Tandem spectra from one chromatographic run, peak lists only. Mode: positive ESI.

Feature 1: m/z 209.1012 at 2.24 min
95.0465 222
95.0814 179
99.0438 162
105.0322 145
107.0494 239
110.0667 205
117.0297 162
119.0081 179
123.0445 154
125.9829 171
129.0678 179
137.0921 171
149.0579 888
151.0338 196
151.0728 188
156.9872 230
165.0573 188
165.0918 154
166.0601 282
167.0737 205
169.1307 239
178.0639 470
180.0686 196
181.0894 171
183.0718 196
192.0567 196
194.0560 999
195.0606 179

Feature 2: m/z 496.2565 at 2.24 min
110.0388 59
125.0590 169
133.0486 96
153.0553 230
154.0610 143
155.0342 68
167.0718 41
170.0554 116
178.0618 54
185.0807 999
186.0828 191
194.0544 66
197.0812 128
209.0809 281
210.0840 43
227.0913 381
251.0873 67
263.0904 56
281.1003 387
282.1033 75
299.1146 135
300.1185 64
311.1115 140
317.1226 225
329.1244 50
347.1331 118
351.1053 41
432.1293 60

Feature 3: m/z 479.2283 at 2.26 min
115.0377 133
133.0492 200
152.0466 88
153.0547 150
154.0600 107
164.0432 98
166.0634 178
167.0695 140
178.0612 113
182.0581 182
183.0645 128
185.0797 780
194.0569 405
197.0787 307
209.0807 909
210.0805 138
220.0735 92
227.0912 949
228.0949 178
235.0953 110
251.0929 215
263.0918 133
281.1024 999
282.1065 172
299.1110 280
311.1133 399
312.1175 90
317.1239 160

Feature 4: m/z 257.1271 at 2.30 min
94.9574 444
105.0333 851
107.0877 481
111.0409 407
129.0520 463
143.1068 370
146.0399 426
149.0611 444
152.0618 444
156.1041 389
163.0748 537
165.0940 370
168.0826 370
169.0816 370
188.0741 555
193.1218 351
197.0790 481
197.1097 463
203.0774 500
207.1047 426
213.0888 444
216.0944 370
217.0746 426
219.1300 481
223.0945 500
238.1129 370
243.1213 370
255.1208 999

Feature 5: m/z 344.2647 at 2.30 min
103.9893 71
105.0321 670
106.0364 126
125.0559 61
133.0876 68
135.0420 64
154.0566 71
157.0968 61
158.9964 61
162.9415 84
163.0756 999
164.0766 226
169.0480 68
169.9980 87
171.0995 77
189.1254 68
209.1542 77
221.1366 119
243.1399 84
255.0251 81
258.0279 68
293.1307 64
297.1063 74
315.0967 97
326.0803 74
327.2004 193
328.2070 110
329.2055 64

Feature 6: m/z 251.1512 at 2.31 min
115.0402 832
117.9975 699
123.0788 699
128.0602 832
129.8936 766
145.0637 732
149.0563 699
157.0670 799
169.0506 766
173.0916 732
191.0167 766
191.0716 799
192.0733 699
193.0831 866
195.1016 866
196.0672 832
197.1433 766
203.1455 866
207.0090 966
208.1061 799
209.0680 999
213.1614 866
221.1042 832
222.1126 899
231.0624 832
232.0559 832
233.1110 932
245.1001 732

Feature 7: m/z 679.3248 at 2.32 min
123.0465 52
138.0249 35
139.0384 113
165.0533 44
179.0711 30
207.0634 34
225.1507 109
257.0995 33
282.1255 33
291.0870 162
292.0884 62
337.1045 431
338.1103 95
339.1038 30
365.1353 999
366.1375 166
367.1382 74
406.1851 30
515.5338 34

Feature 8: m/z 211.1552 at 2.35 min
95.0337 91
95.0493 414
99.0435 820
105.0318 380
106.0379 144
109.0646 562
120.0843 110
123.0488 122
132.9798 103
133.1017 376
135.0798 254
149.0585 923
149.1000 103
151.1106 570
152.0559 91
152.1130 133
153.0515 106
153.0893 486
153.1400 99
163.1142 91
167.0680 140
168.1497 95
169.1218 999
170.1262 144
182.0887 99
193.1221 266
209.0780 137
209.1522 144

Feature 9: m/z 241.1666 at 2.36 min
91.0520 552
95.0553 604
106.0442 657
111.0787 552
123.0832 552
125.0564 631
132.1029 579
139.0452 736
151.0754 736
156.0719 552
163.0730 972
167.0410 631
167.1020 552
170.0785 579
181.0867 604
185.1194 604
192.0458 710
193.0859 552
197.0512 552
197.1266 999
203.1023 867
204.0505 867
207.1178 841
207.1436 657
210.1100 657
229.0823 762
239.0903 604
239.1247 815

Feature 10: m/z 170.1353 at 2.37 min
107.0849 73
109.0643 50
112.0748 56
124.1139 54
125.0577 32
125.1144 34
127.0969 62
128.1059 34
134.0964 67
151.0734 33
152.0545 36
152.1068 999
153.1101 141

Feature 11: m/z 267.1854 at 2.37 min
105.0342 416
121.0995 350
125.0453 399
129.0431 433
139.1086 383
149.0637 350
157.0521 416
158.1153 433
159.0733 366
160.0362 350
165.1086 583
185.1384 416
193.9877 399
195.0497 600
198.0741 433
201.0710 366
204.9775 350
208.0689 399
209.1178 999
209.1630 416
231.1388 399
232.1561 383
243.1401 383
249.1597 433
259.0927 366
261.0646 466
265.1018 633
265.1376 649

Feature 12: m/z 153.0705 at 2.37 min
93.0335 76
105.0301 63
107.0385 66
107.0878 76
109.0638 126
110.0343 123
110.0585 79
117.0642 63
118.0364 63
119.0755 79
122.0290 98
123.0778 76
124.0889 73
125.0164 73
125.0596 999
125.0977 73
126.0474 70
126.0617 187
134.0965 70
135.0826 66
136.0930 66
137.0586 133
140.0396 139
142.0386 82
142.9713 66
150.0508 76
151.0357 70
151.1072 63

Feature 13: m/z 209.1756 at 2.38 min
105.0688 213
107.0858 224
121.1039 247
126.9579 213
131.0337 303
132.0233 224
133.0624 269
135.0814 224
140.0410 326
145.0973 236
149.0597 999
150.0657 247
151.1072 224
152.1060 213
153.0171 213
153.0933 213
156.9973 236
161.1321 236
165.0856 224
166.0526 236
167.9796 269
169.1246 258
178.0602 236
178.9979 213
183.0021 247
191.1405 314
193.1247 292
207.0998 359

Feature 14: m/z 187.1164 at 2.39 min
94.9594 61
95.0505 50
95.0845 129
105.0687 79
107.0507 54
107.0843 118
108.0507 52
109.0640 82
111.0775 50
117.0685 93
123.0796 999
124.0829 136
125.0932 91
127.0746 54
128.0759 50
131.0860 52
135.0836 70
141.0919 279
151.0735 118
152.0005 68
153.0861 79
166.0627 57
169.0840 197
169.1067 63
170.1286 52
171.1129 57
179.0563 59
185.1113 109

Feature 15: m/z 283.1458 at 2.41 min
103.0770 85
125.0963 107
127.9971 76
137.0618 79
139.0756 79
142.9783 79
147.0918 95
149.0598 79
183.0987 76
191.1623 76
193.0875 120
194.0429 76
198.7656 95
211.0418 76
211.0955 85
223.1341 120
225.1124 79
243.0468 79
249.1137 135
251.1221 79
252.0556 79
259.0733 82
260.0085 79
263.0889 110
265.1392 249
265.2507 82
266.1506 82
281.1361 999

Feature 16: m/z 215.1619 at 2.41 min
95.0855 369
105.0361 430
109.1037 307
111.0807 323
112.1098 415
123.0346 323
129.0226 323
131.0791 369
133.0990 338
135.0802 692
140.0644 446
141.0497 338
149.0975 307
153.0907 338
154.1252 999
155.0477 492
155.1043 907
167.0710 599
167.1064 400
173.0602 323
181.0850 369
185.0733 400
195.0468 461
195.0967 323
197.1181 522
199.1274 338
203.0724 461
213.0104 415

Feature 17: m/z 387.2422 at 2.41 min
117.0770 77
119.0819 68
123.0816 106
133.0846 651
134.0871 94
135.1152 74
147.1159 63
149.0971 128
155.0848 63
163.1102 66
177.1122 243
189.1285 66
201.0510 68
207.1393 342
209.1499 86
221.1378 103
227.1633 88
265.1649 100
283.1708 100
291.0918 74
302.0996 66
323.2144 66
327.2021 66
328.2055 66
353.2237 68
371.2271 999
372.2304 260
373.2221 94

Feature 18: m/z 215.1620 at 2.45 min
91.0557 138
98.0550 132
99.0418 114
99.0557 191
111.0828 144
125.9852 138
126.1265 299
127.0699 126
127.1147 359
127.9881 138
137.1270 114
140.9128 174
150.9776 132
153.0900 281
154.1228 335
155.1063 999
156.1099 269
157.0894 138
157.1218 120
162.1158 186
173.9899 114
179.1045 150
195.1523 126
197.1236 120
198.0179 126
198.1215 138
199.0292 120
200.1640 144

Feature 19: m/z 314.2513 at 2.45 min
103.0760 146
105.0326 298
106.0403 38
125.0586 41
127.0721 38
133.0861 149
135.0789 39
139.1061 38
145.0757 36
147.1002 147
149.0589 999
150.0626 185
151.0362 39
163.0380 41
167.0043 38
177.1091 39
184.9895 38
191.1302 38
207.1320 43
209.1185 41
209.1399 117
250.1055 41
253.1663 74
259.1789 39
277.0623 39
291.0885 43
297.1897 315
298.1919 101

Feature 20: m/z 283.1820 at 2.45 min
99.0794 114
105.0524 136
110.1043 125
111.0807 125
117.0706 125
125.1030 114
127.0766 119
135.0766 136
140.0762 119
143.0901 119
159.0014 119
163.0811 187
165.0599 136
205.0813 119
209.1559 119
211.2036 125
212.0771 142
217.1210 289
218.0688 119
222.1155 119
247.1314 289
249.0753 142
251.0849 119
252.0872 250
265.1418 999
267.1549 125
268.0786 125
281.1396 522

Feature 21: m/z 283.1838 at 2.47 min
95.0446 103
98.9751 185
110.9723 99
119.0832 164
121.1060 121
123.0787 112
128.9910 112
171.0720 99
188.0523 103
192.0677 138
197.0650 112
201.0134 116
212.0712 112
219.0946 146
220.1445 103
227.0746 142
236.0831 112
238.0760 108
242.0805 121
243.0499 133
245.2400 103
247.1342 185
251.0858 741
260.0919 155
263.0953 125
265.1406 478
268.0786 207
281.1339 999

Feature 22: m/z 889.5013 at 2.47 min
95.0504 63
111.0419 55
149.0538 58
155.1046 60
158.0802 43
159.1135 57
167.1070 45
169.1022 42
173.1311 45
187.1114 76
189.0889 58
193.0873 133
199.1067 69
201.1275 58
211.1088 55
229.1196 49
247.1313 120
248.1421 73
265.1433 999
266.1466 154
283.1542 175
365.1212 45
427.1971 78
445.2057 370
446.2130 145
447.2137 87
467.1912 60
579.1525 51

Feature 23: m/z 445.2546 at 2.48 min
105.0679 35
147.0807 32
175.0760 35
199.1122 51
217.1211 43
235.1333 34
247.1317 149
265.1434 999
266.1468 192
267.1469 43

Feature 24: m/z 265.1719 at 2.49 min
109.0685 465
111.0439 827
130.0477 482
130.0772 775
135.1136 482
159.0785 861
160.1190 465
165.0905 672
167.0557 500
167.0804 603
175.0755 551
189.0934 947
191.0661 500
191.1018 757
193.0894 999
193.1383 809
194.0568 517
202.1162 792
207.0991 740
211.1156 551
217.1214 534
219.1380 500
229.1183 689
235.0944 517
247.1329 844
251.0875 706
252.1093 534
263.1252 517

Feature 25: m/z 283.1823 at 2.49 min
101.0563 98
121.0644 91
134.0733 87
139.1131 83
145.0517 83
145.0685 106
154.0763 83
164.0626 83
171.1145 87
184.0577 102
196.0560 87
207.0061 95
207.0977 95
211.0863 91
212.0626 87
213.0771 87
219.1447 91
220.0934 91
226.0769 144
240.1692 91
247.1325 132
249.1098 91
251.0793 102
260.0919 113
265.1391 261
266.0771 117
266.1423 106
281.1363 999

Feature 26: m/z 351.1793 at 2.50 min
112.0783 600
120.0821 657
123.0347 571
124.0457 600
141.1088 828
145.0613 571
151.1120 600
165.0931 628
181.0809 685
184.0551 628
190.0726 685
193.0721 628
203.0746 600
209.1174 600
221.0797 799
235.1280 600
239.1357 628
241.0302 685
245.0721 628
257.0442 600
263.0341 628
270.0909 628
272.0990 857
290.1395 600
311.1513 714
334.1102 628
334.7392 942
349.1913 999

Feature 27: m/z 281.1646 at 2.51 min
94.0355 232
95.0873 561
119.0321 451
131.0495 439
136.0605 244
155.0725 292
165.0855 292
181.0492 341
185.0896 329
186.0511 256
193.0997 244
196.0728 256
200.0459 244
201.0914 256
201.1244 305
202.0390 329
203.0703 256
205.0912 317
220.9851 256
221.0206 317
223.0856 292
226.1248 268
231.0515 244
245.1219 256
252.1314 244
265.1414 999
279.1196 366
279.1629 317

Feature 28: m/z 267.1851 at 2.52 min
97.0281 383
109.0575 483
121.1039 383
123.1273 333
149.0587 316
157.0595 316
187.1075 316
193.0559 483
193.0844 350
207.0949 366
207.1378 383
208.0659 366
209.1169 316
221.1478 649
222.1097 366
229.0673 350
231.0334 433
239.0545 316
247.0869 366
249.1097 366
249.1434 533
250.0805 333
265.1078 250
265.1447 999
265.2249 316

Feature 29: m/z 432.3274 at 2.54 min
104.1050 52
116.0296 48
129.1017 48
133.0844 242
134.0870 52
149.0952 50
177.1118 231
179.0058 52
186.0836 48
198.1132 50
211.1228 50
221.1406 88
222.1482 83
233.0817 60
239.1712 52
250.0867 56
265.1084 48
265.1628 115
283.1182 52
283.1731 69
284.1782 56
309.2010 56
312.0427 52
373.1430 77
387.1284 56
415.2537 999
416.2568 194
430.2170 65

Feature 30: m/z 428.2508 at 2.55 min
97.0986 209
104.1061 999
105.0300 200
107.0487 182
108.0941 209
111.0539 200
125.0003 699
136.0489 218
163.0126 191
165.0727 209
173.0995 236
184.0743 963
187.0722 227
224.1113 218
225.1154 209
225.1512 281
233.0808 191
237.1139 227
245.1437 200
261.0741 236
295.0845 191
301.1606 200
315.1339 236
363.0880 236
387.1284 227
395.2486 200
410.1883 236
415.2494 391

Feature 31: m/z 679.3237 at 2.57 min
124.0446 44
125.0653 44
170.9923 48
176.1075 58
179.0350 41
181.0668 50
218.0864 46
225.0766 41
247.0556 41
266.0609 44
267.0912 41
275.1001 48
323.1037 50
336.2432 48
337.1045 458
338.1071 108
339.1463 52
341.1535 77
348.1516 48
365.1347 999
366.1378 473
367.1523 97
375.0965 41
383.1563 41
434.1215 44
465.1027 41
499.2862 41
528.1461 44

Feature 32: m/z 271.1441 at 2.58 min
114.0592 617
123.1163 646
133.0509 676
147.0773 617
152.0593 705
160.0386 823
167.0660 646
171.0834 676
175.1090 969
181.0736 646
184.0821 676
185.0761 646
194.0596 676
195.1024 969
197.0428 646
200.0600 676
202.1002 999
207.1387 705
209.1313 646
225.0558 676
233.0444 676
233.1190 735
237.0679 882
246.0784 735
247.0288 676
251.1222 676
253.2059 793
263.1632 852

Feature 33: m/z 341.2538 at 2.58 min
95.0466 53
99.0458 49
103.0738 154
105.0327 447
106.0360 58
133.0854 336
134.0918 128
141.1206 45
144.0120 47
147.1015 175
163.0739 999
164.0788 79
167.1251 47
177.1108 107
181.0491 86
190.0836 64
191.0338 47
208.1864 47
233.1233 53
239.1049 53
243.1059 49
247.0587 47
271.0623 47
277.0591 58
299.0217 53
311.1804 49
339.1130 83
339.1758 158

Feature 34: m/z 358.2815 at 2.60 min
99.0458 68
103.0736 106
104.0765 61
105.0334 440
133.0859 119
134.0844 58
147.0988 170
148.0603 61
149.1242 63
153.0514 66
163.0743 999
164.0794 111
185.1144 126
221.1654 61
228.0954 131
231.0515 104
247.0233 78
250.1024 68
254.1685 73
277.1451 61
284.1226 66
297.1942 96
307.1799 61
335.2049 63
339.1465 83
341.2159 210
342.2218 139
356.2819 76

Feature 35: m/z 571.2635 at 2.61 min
99.0457 60
153.0546 139
167.0723 64
181.0487 999
181.0865 79
182.0538 250
193.0830 72
199.0580 108
211.0950 70
219.0966 74
239.0900 139
241.0703 62
251.0889 83
253.1088 91
283.0831 116
295.1147 99
301.1082 81
319.1157 275
325.0893 114
337.1046 252
343.1029 658
344.1029 83
345.1037 74
365.1357 101
387.1281 101
414.0874 66
497.8741 66
569.2016 128

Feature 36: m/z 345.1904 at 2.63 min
82.9446 53
91.0538 51
105.0333 578
106.0383 129
123.0434 43
139.0388 64
145.0133 49
163.0749 999
164.0789 170
165.0113 45
165.0802 78
179.1360 49
180.1059 49
181.0483 70
182.0536 45
183.0943 51
187.1155 59
193.1465 47
218.1450 55
224.0516 55
230.1124 55
239.0863 47
239.1355 45
248.0940 51
259.0892 49
261.0321 45
289.1851 57
329.0973 88

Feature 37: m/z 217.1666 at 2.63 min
95.0852 561
97.1010 465
105.0728 356
117.0405 342
125.0563 342
125.0954 862
126.0455 370
131.0830 329
131.1045 370
135.0482 684
142.0990 342
143.1088 698
154.0368 931
155.0645 547
156.0743 356
163.0428 999
172.0714 424
173.0089 602
173.0813 588
175.0607 452
185.1155 342
189.0876 766
191.0194 342
196.0876 698
197.0500 370
199.0909 356
211.0921 356
215.0528 520

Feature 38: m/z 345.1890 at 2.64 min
105.0333 614
111.0472 55
123.0236 60
150.9947 58
163.0749 999
164.0802 161
178.0759 55
181.0495 63
185.1139 58
194.0725 60
198.0012 55
199.0945 108
204.0504 70
207.0662 65
209.1226 55
211.0756 136
216.0915 60
232.0801 58
245.0952 98
248.0753 58
258.1014 58
259.1405 63
261.0194 58
291.1022 131
291.1495 60
309.1197 91
321.8505 63
343.0939 60

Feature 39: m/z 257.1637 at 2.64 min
105.0701 500
109.0616 403
133.0853 423
137.0629 461
141.0403 442
141.0899 423
143.1068 538
147.1183 500
153.0489 442
153.0711 461
157.0844 461
159.0798 423
163.0761 999
171.0703 519
173.0942 480
181.1187 557
188.0878 423
205.0842 557
207.1349 864
211.0909 423
216.1003 442
229.0552 442
237.0691 423
237.1077 423
239.1387 480
241.1228 480
241.1444 423
255.1253 423

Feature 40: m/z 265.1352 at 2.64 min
102.0461 113
105.0332 131
105.0687 71
115.0542 205
127.0542 93
128.0611 127
132.0871 62
144.0567 116
145.0651 102
146.0640 62
155.0652 98
159.0852 71
173.0599 125
174.0643 76
187.0732 96
189.0907 189
190.0605 218
204.0800 80
205.0852 125
207.0986 627
208.1020 78
217.0867 89
219.1015 98
221.0738 73
233.0666 105
249.1119 999
249.1462 202
263.1258 67

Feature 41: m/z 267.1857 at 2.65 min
115.0535 75
116.0615 67
128.0619 50
129.0690 60
141.0681 46
144.0568 33
187.0745 51
219.1013 52
231.1020 35
249.1122 999
250.1148 126
265.1399 71

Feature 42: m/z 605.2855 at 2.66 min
124.0490 171
130.0749 164
134.0549 171
161.1017 164
167.0679 198
181.0545 164
205.0855 164
211.0765 178
221.1152 240
249.1126 595
250.1164 328
265.1412 472
267.1248 677
267.1541 417
297.1543 178
323.1204 171
365.1327 999
366.1401 253
433.6825 171
443.2299 294
449.1373 205
521.6808 417
522.1886 212
535.1939 178
602.2114 712
602.7113 882
603.2136 643
603.6991 171

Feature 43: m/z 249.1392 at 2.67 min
115.0538 816
116.0611 374
117.0340 174
128.0607 650
129.0700 323
131.0856 289
139.0498 174
140.0597 170
141.0696 489
143.0531 166
144.0601 191
155.0604 463
157.0627 395
159.0798 549
160.0829 174
161.0968 174
167.1069 247
171.0783 234
173.0588 166
187.0751 999
189.0910 332
204.0752 659
207.0947 230
216.0732 179
219.1010 383
221.0745 166
221.1174 404
231.1001 787

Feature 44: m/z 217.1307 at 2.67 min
101.0590 36
111.0431 344
112.0446 47
115.0546 36
128.0611 37
129.0541 47
155.0701 483
156.0728 60
157.0641 32
173.0803 999
174.0827 81
189.0910 50
199.0952 120
201.0927 36

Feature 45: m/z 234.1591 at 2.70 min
111.0431 54
155.0702 106
173.0809 254
174.0844 55
199.0960 39
214.0689 41
217.1070 999
218.1102 88

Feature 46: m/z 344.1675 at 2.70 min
105.0325 85
155.0698 37
163.0750 189
173.0796 40
214.0667 81
236.0805 999
237.0814 56

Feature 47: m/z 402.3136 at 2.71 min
103.0743 314
104.0800 116
113.0699 151
133.0850 488
134.0619 75
147.1028 479
149.0650 87
174.0687 78
177.1115 163
191.1246 128
199.1275 70
209.1342 102
222.0890 75
222.1430 73
232.1317 81
235.1517 125
239.0905 75
260.0696 75
279.2542 78
297.1935 81
301.1227 75
341.2135 125
368.2319 99
369.1307 81
385.2431 999
386.2463 520
387.2471 128
400.1887 84

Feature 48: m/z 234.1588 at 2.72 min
111.0444 117
155.0685 92
173.0805 363
174.0848 50
199.0980 81
217.1067 999
218.1098 141
219.1111 31

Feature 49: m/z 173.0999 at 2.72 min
93.0683 197
99.9800 227
101.0606 174
105.0321 166
109.0699 151
111.0429 999
125.0942 151
127.0766 189
129.0520 197
140.0410 182
142.0196 166
151.0681 189
153.0908 189
155.0700 984
156.0658 129
171.0626 151
171.1003 333

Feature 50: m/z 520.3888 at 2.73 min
133.0846 371
151.0461 59
174.0713 50
177.1125 280
178.1166 67
211.0361 50
219.1017 155
220.1004 63
220.1289 57
221.1387 67
237.1078 67
265.1613 135
268.0852 79
283.1737 69
286.1471 59
305.1395 81
309.1901 141
325.0933 67
335.0740 61
351.1201 50
353.2163 75
370.1190 55
415.2444 135
446.0878 50
459.2811 115
460.2827 52
503.3072 999
504.3088 222

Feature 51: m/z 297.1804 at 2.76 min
155.0869 220
165.0677 177
169.0855 107
177.0930 110
181.0680 110
183.0784 138
199.0764 115
203.0854 214
209.1156 138
211.0781 301
219.0818 160
223.0745 129
223.1095 194
224.0755 121
224.1142 146
225.0940 149
233.0869 115
237.0898 461
238.0929 132
239.0959 104
251.1419 189
255.1004 211
257.2480 177
261.1264 568
262.1279 208
279.1372 999
280.1392 326
295.1519 197

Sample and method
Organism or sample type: Homo sapiens
Acquired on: maXis
This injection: material: skin swab
Data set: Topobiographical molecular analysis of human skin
